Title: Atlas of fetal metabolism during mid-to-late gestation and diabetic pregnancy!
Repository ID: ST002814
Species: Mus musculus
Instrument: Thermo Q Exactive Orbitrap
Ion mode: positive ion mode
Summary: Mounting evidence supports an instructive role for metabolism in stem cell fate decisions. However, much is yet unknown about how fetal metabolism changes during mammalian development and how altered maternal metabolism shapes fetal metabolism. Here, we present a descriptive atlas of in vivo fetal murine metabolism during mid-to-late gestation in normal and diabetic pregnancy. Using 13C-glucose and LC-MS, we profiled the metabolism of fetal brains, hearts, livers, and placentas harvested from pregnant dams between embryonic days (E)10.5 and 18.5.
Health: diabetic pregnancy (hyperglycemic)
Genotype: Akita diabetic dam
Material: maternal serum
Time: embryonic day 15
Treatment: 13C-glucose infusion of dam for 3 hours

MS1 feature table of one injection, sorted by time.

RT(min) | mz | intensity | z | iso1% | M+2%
10.28 | 116.1070 | 1.6e4 | - | - | -
10.28 | 212.1164 | 1.5e4 | - | - | -
10.28 | 148.0794 | 1.3e4 | - | - | -
10.28 | 227.2110 | 1.2e4 | - | - | -
10.28 | 115.0747 | 9.1e3 | - | - | -
10.28 | 297.2888 | 7.8e3 | - | - | -
10.34 | 367.1332 | 4.1e5 | 1 | 14 | -
10.34 | 142.9382 | 2.0e5 | - | - | -
10.34 | 198.9429 | 7.5e4 | - | - | -
10.34 | 370.0964 | 7.0e4 | - | - | -
10.34 | 293.1561 | 5.7e4 | - | - | -
10.34 | 112.0870 | 4.4e4 | - | - | -
10.34 | 183.9646 | 3.5e4 | - | - | -
10.34 | 435.0267 | 2.6e4 | - | - | -
10.34 | 375.0518 | 2.4e4 | - | - | -
10.34 | 318.8914 | 2.3e4 | - | - | -
10.34 | 556.1356 | 1.6e4 | - | - | -
10.34 | 278.9090 | 1.4e4 | - | - | -
10.34 | 120.9660 | 1.4e4 | - | - | -
10.34 | 166.0858 | 1.1e4 | - | - | -
10.34 | 194.1381 | 9.3e3 | - | - | -
10.34 | 167.1062 | 8.0e3 | - | - | -
10.40 | 257.9315 | 1.3e5 | - | - | -
10.40 | 262.8870 | 5.8e4 | - | - | -
10.40 | 193.9876 | 5.5e4 | - | - | -
10.40 | 429.0101 | 5.0e4 | - | - | -
10.40 | 158.9120 | 4.4e4 | - | - | -
10.40 | 240.9050 | 3.6e4 | - | - | -
10.40 | 625.9122 | 2.4e4 | - | - | -
10.40 | 273.9057 | 2.3e4 | - | - | -
10.40 | 310.9811 | 1.7e4 | - | - | -
10.40 | 465.9466 | 1.6e4 | - | - | -
10.40 | 471.2166 | 1.5e4 | - | - | -
10.40 | 141.0906 | 1.3e4 | - | - | -
10.40 | 202.9573 | 1.1e4 | - | - | -
10.40 | 259.9272 | 1.1e4 | - | - | -
10.40 | 173.1361 | 9.8e3 | - | - | -
10.40 | 174.1272 | 9.6e3 | - | - | -
10.40 | 106.0863 | 9.5e3 | - | - | -
10.46 | 176.9610 | 1.2e5 | - | - | -
